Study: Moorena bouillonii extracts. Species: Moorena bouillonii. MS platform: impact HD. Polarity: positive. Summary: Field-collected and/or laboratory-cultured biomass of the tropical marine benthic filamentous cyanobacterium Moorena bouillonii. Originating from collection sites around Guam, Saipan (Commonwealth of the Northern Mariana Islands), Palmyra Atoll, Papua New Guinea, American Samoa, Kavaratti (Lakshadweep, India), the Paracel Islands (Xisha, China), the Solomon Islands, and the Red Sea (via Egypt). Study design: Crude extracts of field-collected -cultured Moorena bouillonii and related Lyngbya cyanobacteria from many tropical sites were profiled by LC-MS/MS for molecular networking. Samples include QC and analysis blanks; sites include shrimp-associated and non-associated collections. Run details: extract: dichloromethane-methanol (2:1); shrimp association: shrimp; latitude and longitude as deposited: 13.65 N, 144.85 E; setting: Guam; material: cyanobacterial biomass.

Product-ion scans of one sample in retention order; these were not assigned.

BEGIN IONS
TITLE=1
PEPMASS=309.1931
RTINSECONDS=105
81.0374 7
93.0389 11
95.0553 9
105.0423 5
107.0580 8
109.0742 9
121.0749 6
133.0766 6
135.0931 6
149.0703 9
154.1003 5
163.0172 7
168.1175 9
207.0816 11
229.0603 5
233.1760 9
235.1148 54
250.2025 51
251.2039 10
268.2137 100
269.2166 14
307.1476 8
END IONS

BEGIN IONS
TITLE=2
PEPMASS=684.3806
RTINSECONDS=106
99.0147 34
100.0829 9
121.0750 20
164.0855 93
165.0893 10
184.0234 26
201.0513 32
262.1304 9
290.1270 100
291.1301 18
305.1758 11
357.0953 9
359.0940 11
383.0766 12
395.0707 14
401.0884 16
403.2166 22
530.3204 24
587.1579 16
623.1341 24
624.1361 12
625.1323 10
END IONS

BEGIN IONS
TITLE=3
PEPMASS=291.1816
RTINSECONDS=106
79.0242 5
81.0366 7
91.0237 10
95.0567 16
99.0145 65
105.0412 13
109.0733 7
119.0591 13
121.0747 5
133.0760 8
135.0554 10
145.0769 6
147.0932 7
149.0614 8
155.0624 6
164.0860 100
165.0894 17
189.0717 6
215.0654 5
233.0822 6
261.0803 5
291.1801 39
END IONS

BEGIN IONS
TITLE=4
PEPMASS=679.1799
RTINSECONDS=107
121.0748 60
157.0557 37
164.0856 29
184.0232 80
201.0511 100
213.0521 23
290.1267 28
357.0951 42
383.0770 42
385.0904 30
393.0736 33
395.0713 21
401.0880 57
421.0692 19
441.1208 17
585.1594 60
586.1615 18
587.1571 24
621.1360 62
622.1398 23
623.1331 47
679.1794 17
END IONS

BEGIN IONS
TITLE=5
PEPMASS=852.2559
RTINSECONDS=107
126.0658 4
140.0829 4
171.9856 6
182.0075 3
196.0244 8
200.0196 4
214.0365 7
367.0334 5
390.1280 7
566.1620 5
754.2252 4
756.2617 19
757.2646 9
758.2627 3
790.2111 6
792.2388 57
793.2423 25
794.2380 28
795.2383 9
816.2836 5
850.2338 7
852.2603 100
END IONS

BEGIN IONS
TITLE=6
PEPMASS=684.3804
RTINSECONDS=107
99.0147 35
121.0748 22
164.0855 93
165.0889 11
184.0232 26
201.0511 37
262.1300 9
290.1268 100
291.1305 17
305.1747 9
357.0942 9
359.0928 13
383.0770 14
395.0710 16
401.0889 17
403.2164 22
530.3201 23
585.1588 10
587.1562 19
623.1344 27
624.1368 14
625.1319 11
END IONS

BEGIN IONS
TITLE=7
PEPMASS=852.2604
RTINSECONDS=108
171.9859 3
196.0240 3
214.0366 3
389.1082 3
390.1278 8
712.2709 3
756.2624 23
757.2657 9
758.2646 4
790.2181 3
792.2388 62
793.2424 26
794.2378 30
795.2401 10
796.2397 3
816.2851 5
850.2399 4
852.2613 100
END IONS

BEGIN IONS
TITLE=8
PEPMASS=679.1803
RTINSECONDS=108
121.0748 55
157.0558 36
164.0857 22
184.0232 73
201.0512 100
213.0521 20
290.1266 24
357.0955 42
383.0771 43
385.0908 32
393.0740 32
395.0707 21
401.0888 57
421.0695 18
441.1213 16
585.1593 62
586.1627 19
587.1573 24
621.1365 65
622.1401 21
623.1345 48
679.1801 18
END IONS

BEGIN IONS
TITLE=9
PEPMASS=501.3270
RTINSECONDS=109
276.1814 9
374.2228 100
375.2262 25
376.2332 6
501.3264 46
END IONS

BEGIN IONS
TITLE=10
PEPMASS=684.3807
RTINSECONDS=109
99.0146 35
121.0749 25
157.0559 10
164.0855 95
165.0888 10
184.0231 32
201.0510 40
290.1270 100
291.1299 19
357.0957 10
359.0926 13
383.0771 15
395.0707 17
401.0888 19
403.2167 23
423.0673 10
530.3204 23
585.1595 10
587.1570 21
623.1337 31
624.1365 15
625.1323 12
END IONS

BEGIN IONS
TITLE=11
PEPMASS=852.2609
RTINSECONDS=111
196.0242 3
389.1080 3
390.1275 9
712.2729 3
756.2625 25
757.2648 10
758.2650 4
790.2191 3
792.2394 64
793.2424 27
794.2386 31
795.2413 11
796.2385 3
816.2842 5
850.2434 4
852.2612 100
END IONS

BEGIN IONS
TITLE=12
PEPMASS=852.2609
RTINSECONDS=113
389.1079 3
390.1275 8
712.2728 3
756.2627 23
757.2656 9
758.2653 4
790.2236 3
792.2392 64
793.2422 26
794.2382 30
795.2407 10
796.2392 3
816.2839 5
850.2443 4
852.2607 100
END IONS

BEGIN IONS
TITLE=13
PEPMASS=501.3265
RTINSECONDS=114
276.1811 10
374.2224 100
375.2267 25
501.3263 47
END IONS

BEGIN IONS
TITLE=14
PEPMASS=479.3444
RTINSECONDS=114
100.0828 40
110.0692 13
146.0936 27
187.1280 10
205.1409 23
208.1886 10
236.1853 100
237.1895 17
254.1976 87
255.2002 16
294.2331 11
306.2314 19
322.2646 7
334.2280 28
335.2961 15
336.2427 8
350.2608 12
352.2394 18
363.2930 16
381.3043 47
382.3059 11
479.3408 6
END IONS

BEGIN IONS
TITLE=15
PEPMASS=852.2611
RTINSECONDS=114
389.1075 3
390.1278 9
712.2724 3
756.2624 24
757.2656 10
758.2655 4
790.2241 3
792.2386 64
793.2424 27
794.2379 31
795.2404 10
796.2380 3
816.2837 5
850.2448 4
852.2603 100
END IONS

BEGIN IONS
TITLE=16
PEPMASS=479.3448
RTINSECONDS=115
100.0831 38
110.0683 8
146.0944 21
187.1292 12
205.1411 24
208.1887 10
236.1857 100
237.1891 13
254.1970 73
255.2018 15
294.2310 11
306.2326 29
334.2283 41
335.2321 12
335.2957 13
350.2615 14
352.2401 32
353.2434 7
363.2914 14
381.3052 43
382.3061 7
479.3474 10
END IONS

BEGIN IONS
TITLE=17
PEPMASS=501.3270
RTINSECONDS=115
276.1806 9
374.2228 100
375.2264 22
376.2339 5
501.3259 45
END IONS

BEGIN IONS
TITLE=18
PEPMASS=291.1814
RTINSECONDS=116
79.0223 7
81.0372 11
91.0254 6
93.0413 10
99.0147 49
107.0571 6
119.0575 6
121.0383 10
129.0447 6
131.0611 8
149.0630 11
149.1090 5
159.0950 11
163.0927 6
164.0852 100
165.0890 12
173.0741 6
175.0917 6
189.0708 8
203.0714 6
233.0814 9
291.1821 20
END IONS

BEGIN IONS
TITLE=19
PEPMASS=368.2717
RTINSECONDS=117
81.0377 6
91.0242 5
93.0390 12
95.0561 22
100.0828 77
101.0847 7
105.0414 8
107.0572 11
109.0730 17
121.0742 14
131.0604 6
133.0781 5
135.0924 13
145.0775 8
146.0939 100
147.0966 13
177.1425 7
187.1285 14
223.1510 12
247.0684 5
284.2841 5
368.2709 29
END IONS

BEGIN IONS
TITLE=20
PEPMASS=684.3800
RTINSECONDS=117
99.0150 19
164.0856 100
165.0888 12
248.1143 5
262.1306 9
276.1100 5
290.1269 76
291.1299 15
403.2163 4
417.2326 15
END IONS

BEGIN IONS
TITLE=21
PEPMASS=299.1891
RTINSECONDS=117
131.0600 9
133.0771 4
145.0778 100
146.0819 11
147.0926 7
159.0955 6
169.0804 9
171.0973 5
197.1142 9
284.1648 6
299.1897 35
END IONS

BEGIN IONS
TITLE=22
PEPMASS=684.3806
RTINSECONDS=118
99.0146 20
164.0855 100
165.0889 11
262.1299 11
290.1268 81
291.1302 15
417.2330 16
418.2364 4
END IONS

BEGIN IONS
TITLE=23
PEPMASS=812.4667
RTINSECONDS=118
100.0829 8
116.0435 18
128.0811 19
156.0794 48
171.1282 11
199.1258 100
200.1289 12
213.1423 16
243.1548 8
256.1763 33
331.1382 8
345.1181 12
359.1343 18
383.2832 64
384.2861 15
430.1744 54
431.1791 16
454.3222 13
557.2777 41
558.2792 15
697.4008 8
812.4668 18
END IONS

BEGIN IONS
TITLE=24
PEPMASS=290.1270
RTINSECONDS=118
99.0148 62
100.0180 5
107.0581 4
109.0745 4
149.0614 10
164.0855 100
165.0895 14
189.0714 4
END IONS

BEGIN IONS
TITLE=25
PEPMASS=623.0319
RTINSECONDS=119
287.9356 4
289.9329 5
331.9439 9
351.9512 7
353.9466 4
393.9640 17
413.9701 10
415.9666 10
455.9822 15
457.9794 4
475.9901 18
477.9852 30
540.0044 85
541.0059 9
558.0156 27
623.0316 100
END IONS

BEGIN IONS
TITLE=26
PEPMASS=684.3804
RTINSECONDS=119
99.0147 21
164.0856 100
165.0889 12
262.1302 10
290.1270 74
291.1307 14
417.2328 13
END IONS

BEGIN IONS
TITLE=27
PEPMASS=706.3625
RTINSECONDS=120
282.0778 2
284.0749 1
310.0717 2
312.0733 1
312.1102 4
313.1141 1
344.1296 1
390.2534 1
417.2240 5
418.2271 1
437.1792 1
524.3074 2
525.3143 1
542.2384 1
608.3189 1
706.3628 100
END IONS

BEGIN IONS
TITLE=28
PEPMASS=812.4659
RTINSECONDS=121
100.0829 13
116.0436 26
128.0816 26
156.0796 64
171.1286 11
182.0434 10
199.1258 82
213.1427 25
243.1555 13
256.1769 51
345.1182 26
359.1342 14
383.2836 100
384.2873 25
430.1744 75
431.1772 21
454.3226 10
468.3392 10
557.2777 54
558.2801 19
570.2985 10
812.4653 24
END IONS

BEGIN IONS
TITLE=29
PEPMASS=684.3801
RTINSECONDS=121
99.0148 20
164.0855 100
165.0890 11
262.1307 10
290.1270 80
291.1302 15
417.2326 13
END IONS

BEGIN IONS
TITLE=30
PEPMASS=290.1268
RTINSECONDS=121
99.0149 65
149.0602 12
164.0855 100
165.0895 10
END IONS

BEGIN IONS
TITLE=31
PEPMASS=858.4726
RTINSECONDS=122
100.0829 19
116.0435 25
128.0813 35
156.0795 100
157.0826 9
182.0976 12
213.1428 40
228.0864 9
243.1556 23
256.0831 12
256.1768 44
341.1409 9
357.1726 34
383.2834 95
384.2865 25
405.1420 13
426.1973 10
468.3392 12
476.1815 27
603.2841 20
616.3065 11
858.4720 27
END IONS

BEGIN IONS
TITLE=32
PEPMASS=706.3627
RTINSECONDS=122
282.0766 2
284.0771 1
310.0730 2
312.0679 1
312.1106 4
313.1169 1
417.2242 5
418.2252 1
437.1795 1
524.3074 3
525.3117 1
542.2405 1
608.3275 1
706.3627 100
END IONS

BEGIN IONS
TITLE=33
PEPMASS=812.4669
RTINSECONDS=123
100.0829 12
116.0436 25
128.0815 24
156.0797 59
171.1285 10
182.0440 9
199.1261 79
200.1291 10
213.1428 22
243.1558 13
256.1770 45
345.1182 24
359.1346 16
383.2834 100
384.2867 26
430.1746 73
431.1775 21
454.3223 12
557.2776 53
558.2805 19
570.2986 9
812.4642 25
END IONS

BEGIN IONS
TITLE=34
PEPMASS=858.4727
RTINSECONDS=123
100.0831 18
116.0436 26
128.0817 34
156.0796 100
157.0827 8
182.0977 13
213.1426 40
228.0864 9
243.1555 21
256.0830 12
256.1770 48
357.1731 17
383.2836 98
384.2871 23
426.1981 9
468.3393 12
476.1818 27
477.1853 8
603.2834 23
604.2873 9
616.3051 10
858.4712 28
END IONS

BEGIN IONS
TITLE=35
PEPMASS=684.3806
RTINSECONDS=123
99.0146 18
164.0856 100
165.0890 12
262.1305 11
290.1269 79
291.1299 15
417.2325 14
418.2361 4
END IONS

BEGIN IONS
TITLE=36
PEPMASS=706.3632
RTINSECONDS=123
198.0401 1
225.0539 1
282.0760 2
283.0833 1
284.0749 1
310.0733 1
312.0720 1
312.1096 4
313.1130 1
330.1226 1
390.2500 1
417.2250 5
418.2260 1
437.1780 2
439.1730 1
524.3067 3
525.3124 1
542.2415 1
608.3259 1
706.3623 100
END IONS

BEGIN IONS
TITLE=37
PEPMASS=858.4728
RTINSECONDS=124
100.0829 21
116.0437 29
121.0386 9
128.0816 34
156.0797 100
157.0829 10
182.0981 15
213.1429 37
228.0862 9
243.1556 23
256.0833 14
256.1771 47
357.1730 9
383.2836 96
384.2874 23
426.1974 11
468.3392 10
476.1816 25
477.1844 8
603.2845 20
616.3054 9
858.4725 25
END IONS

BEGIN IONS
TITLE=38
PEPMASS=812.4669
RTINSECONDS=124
100.0828 10
116.0436 19
128.0816 19
156.0798 45
171.1286 13
182.0437 8
199.1260 100
200.1290 12
213.1429 14
256.1771 35
331.1390 9
345.1186 13
359.1342 18
383.2835 62
384.2865 15
430.1745 55
431.1775 15
454.3233 16
499.2607 8
557.2781 44
558.2812 16
812.4662 19
END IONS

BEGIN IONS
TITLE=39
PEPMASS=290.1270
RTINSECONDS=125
99.0146 67
149.0612 10
164.0856 100
165.0886 11
217.1427 4
END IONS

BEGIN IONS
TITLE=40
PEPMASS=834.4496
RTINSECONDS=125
134.0710 2
196.0253 1
204.1196 1
232.1175 4
393.2096 1
448.1839 1
470.1681 1
513.3018 2
579.2604 4
580.2636 1
597.2688 1
694.3260 15
695.3300 6
696.3299 2
762.4418 1
763.4514 1
834.4480 100
END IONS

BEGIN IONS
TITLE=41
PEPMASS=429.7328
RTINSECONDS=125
100.0829 100
101.0859 9
116.0435 35
121.0384 26
123.0909 13
141.1040 4
149.0596 6
150.0686 13
164.0505 7
180.0282 7
201.1052 11
228.0862 7
243.1558 18
254.1432 10
256.1769 20
257.1798 4
301.1252 5
341.2347 8
362.1827 6
383.2831 21
384.2863 4
END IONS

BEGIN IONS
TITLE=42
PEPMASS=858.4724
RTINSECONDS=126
100.0829 20
116.0436 29
121.0383 9
128.0814 36
156.0797 100
157.0831 9
182.0978 15
213.1423 37
228.0859 9
243.1555 24
256.0830 13
256.1769 47
257.1801 8
341.1406 8
383.2833 95
384.2867 23
426.1964 11
468.3391 11
476.1814 27
603.2838 19
616.3049 11
858.4710 26
END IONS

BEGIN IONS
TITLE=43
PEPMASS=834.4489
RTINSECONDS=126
134.0716 1
156.0788 1
196.0231 1
204.1202 1
214.0368 1
232.1179 2
393.2109 1
464.2565 1
470.1704 2
513.2985 1
579.2609 4
580.2621 1
597.2725 1
694.3263 15
695.3296 6
696.3315 2
762.4474 1
834.4481 100
END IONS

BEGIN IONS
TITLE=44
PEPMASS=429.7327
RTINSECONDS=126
100.0827 100
101.0857 10
116.0435 38
121.0387 25
123.0909 16
134.0482 5
150.0687 11
164.0497 9
180.0278 10
201.1047 13
214.0369 7
228.0866 9
236.1306 5
243.1559 16
246.0986 5
254.1436 11
256.1761 18
341.2341 8
362.1821 6
363.1303 5
383.2830 21
384.2858 5
END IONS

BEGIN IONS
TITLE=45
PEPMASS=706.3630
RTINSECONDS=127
198.0389 1
215.0675 1
225.0533 1
282.0793 2
284.0745 1
310.0729 2
312.1104 3
313.1139 1
417.2248 5
418.2274 1
437.1775 1
438.1846 1
439.1765 1
449.1295 1
486.2489 1
524.3104 3
525.3074 1
542.2372 2
577.2813 1
608.3290 1
706.3632 100
END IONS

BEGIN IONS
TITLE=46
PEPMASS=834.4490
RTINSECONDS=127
140.0822 1
158.0956 2
171.9851 1
196.0245 2
214.0360 2
232.1174 1
367.0343 1
470.1696 1
513.3004 1
579.2598 4
580.2607 2
591.0789 1
594.1931 1
597.2745 1
694.3259 17
695.3293 7
696.3287 2
818.2348 1
834.4484 100
END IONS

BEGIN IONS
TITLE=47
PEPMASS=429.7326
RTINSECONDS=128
100.0831 100
101.0866 9
116.0435 36
121.0383 29
123.0901 14
150.0676 14
164.0498 7
180.0263 10
196.0244 8
201.1045 9
214.0360 8
228.0850 9
236.1311 6
243.1551 16
246.0977 5
254.1426 11
256.1761 20
341.2335 7
362.1825 6
363.1310 6
383.2834 25
384.2889 5
END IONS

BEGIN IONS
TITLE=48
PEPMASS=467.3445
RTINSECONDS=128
100.0829 16
113.0324 65
114.0355 5
146.0935 5
210.1681 22
228.1798 100
229.1845 17
249.1324 37
250.1354 7
309.2790 16
310.2823 5
322.2285 7
327.2910 14
328.2943 5
337.2754 13
340.2397 6
355.2870 37
356.2895 12
376.2392 47
377.2415 21
467.3430 4
END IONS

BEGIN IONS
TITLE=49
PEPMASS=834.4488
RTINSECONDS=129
140.0834 4
158.0957 6
171.9853 4
196.0242 9
207.0160 3
214.0363 9
367.0338 5
385.0462 3
470.1691 2
513.3000 3
519.0178 2
579.2606 5
591.0775 5
593.0756 3
594.1943 2
694.3269 16
695.3284 8
696.3302 2
746.1738 2
782.2568 3
818.2359 4
834.4482 100
END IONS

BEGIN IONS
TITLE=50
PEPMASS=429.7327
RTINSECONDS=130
100.0829 100
107.0568 17
116.0434 42
121.0386 31
123.0910 12
126.0663 7
143.0395 6
150.0686 16
164.0490 8
171.9860 13
180.0265 10
196.0242 29
201.1049 12
214.0367 54
228.0857 10
243.1559 17
254.1422 10
256.1772 20
341.2346 8
367.0327 22
383.2861 19
385.0445 8
END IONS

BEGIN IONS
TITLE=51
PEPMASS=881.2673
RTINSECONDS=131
126.0655 8
171.9856 5
186.0934 7
196.0241 11
214.0363 9
367.0339 7
424.0908 6
580.1769 6
591.0776 9
593.0763 7
768.2422 5
790.2243 100
791.2276 20
804.2195 10
806.2173 9
826.2009 31
827.2057 5
850.2454 61
851.2480 12
864.2401 16
865.2419 8
866.2374 12
END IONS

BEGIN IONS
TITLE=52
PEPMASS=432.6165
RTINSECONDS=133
100.0829 5
107.0574 38
115.0036 5
126.0658 22
143.0389 11
144.0784 15
153.0686 6
153.9733 9
171.0371 7
171.9857 38
178.0121 6
196.0243 70
197.0276 7
214.0365 100
214.1267 7
215.0390 11
216.0337 5
312.9848 6
367.0342 40
368.0374 9
385.0442 21
385.1357 9
END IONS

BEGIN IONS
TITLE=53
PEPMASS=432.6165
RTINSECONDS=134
107.0573 41
115.0038 8
126.0660 23
135.0558 6
143.0384 11
144.0779 13
153.0690 6
153.9730 9
171.0359 5
171.9857 36
178.0120 5
196.0244 68
197.0277 7
200.0201 5
214.0365 100
214.1263 7
215.0403 11
216.0334 5
367.0342 39
368.0389 7
385.0450 17
385.1360 8
END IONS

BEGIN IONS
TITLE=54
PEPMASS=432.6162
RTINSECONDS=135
107.0574 42
115.0037 6
126.0661 22
143.0385 12
144.0787 12
153.0688 7
153.9738 9
171.0361 5
171.9857 40
178.0119 6
182.0076 6
196.0242 67
197.0274 8
200.0204 9
214.0363 100
214.1271 8
215.0398 11
312.9856 5
367.0345 38
368.0368 7
385.0452 20
385.1356 9
END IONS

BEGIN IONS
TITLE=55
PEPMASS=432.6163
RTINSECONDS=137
107.0573 40
115.0039 6
126.0657 22
135.0558 5
143.0384 13
144.0781 12
153.0677 6
153.9736 9
171.0360 7
171.9859 41
178.0123 5
196.0243 68
197.0269 7
200.0198 9
214.0364 100
214.1268 9
215.0389 11
312.9842 5
367.0341 42
368.0376 8
385.0448 20
385.1347 9
END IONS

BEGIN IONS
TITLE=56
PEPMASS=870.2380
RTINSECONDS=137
126.0656 73
171.9857 59
186.0930 39
196.0242 99
197.0275 21
209.0138 25
214.0364 100
215.0394 20
367.0340 43
521.0166 21
580.1776 29
581.1800 22
593.0757 41
594.0784 39
595.0732 43
770.2406 32
771.2416 29
806.2163 25
807.2184 53
808.2148 49
867.2407 43
868.2370 41
END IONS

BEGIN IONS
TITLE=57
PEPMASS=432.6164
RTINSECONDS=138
107.0574 44
115.0036 6
126.0656 22
143.0383 12
144.0785 15
153.0685 7
153.9733 10
171.0363 7
171.9855 39
178.0118 5
182.0075 5
196.0242 67
197.0272 7
200.0198 9
214.0365 100
214.1263 8
215.0393 11
367.0339 40
368.0370 7
369.0325 5
385.0457 21
385.1353 9
END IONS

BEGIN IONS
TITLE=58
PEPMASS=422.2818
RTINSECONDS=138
100.0829 5
105.0418 7
168.0793 7
263.1486 93
264.1526 15
271.0988 6
295.1771 100
296.1807 18
299.0970 6
390.2547 35
391.2587 9
422.2819 66
END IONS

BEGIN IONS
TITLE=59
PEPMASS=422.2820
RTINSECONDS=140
100.0828 8
105.0422 4
168.0780 6
233.0801 5
243.1034 4
263.1486 97
264.1519 13
271.0976 9
293.1597 12
295.1769 100
296.1790 12
299.0944 8
390.2542 34
391.2574 9
420.2650 6
422.2810 62
END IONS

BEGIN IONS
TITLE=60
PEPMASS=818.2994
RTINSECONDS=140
156.0791 4
199.1259 14
200.1289 7
389.1081 4
392.1440 12
422.2825 7
563.1476 4
714.2857 4
758.2780 87
759.2808 35
760.2814 16
761.2793 4
818.2994 100
END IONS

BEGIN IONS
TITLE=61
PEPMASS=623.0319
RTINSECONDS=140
289.9317 6
290.9160 4
331.9444 10
351.9516 7
373.9581 4
393.9640 18
413.9707 12
415.9677 11
455.9829 17
457.9793 6
475.9900 18
477.9864 32
540.0041 87
541.0059 9
558.0156 30
623.0319 100
END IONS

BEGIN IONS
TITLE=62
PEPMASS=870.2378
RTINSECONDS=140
126.0657 73
171.9857 62
186.0931 41
196.0244 95
197.0273 19
209.0139 26
214.0365 100
215.0393 21
367.0344 41
521.0164 22
580.1786 27
581.1805 20
593.0750 37
594.0790 34
595.0732 38
770.2400 33
771.2422 26
806.2173 23
807.2192 49
808.2151 44
867.2417 38
868.2379 36
END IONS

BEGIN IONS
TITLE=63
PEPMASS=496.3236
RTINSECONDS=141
100.0828 15
113.0323 100
114.0361 7
146.0943 12
254.1970 9
308.2473 9
350.2603 11
366.2569 5
381.3042 8
END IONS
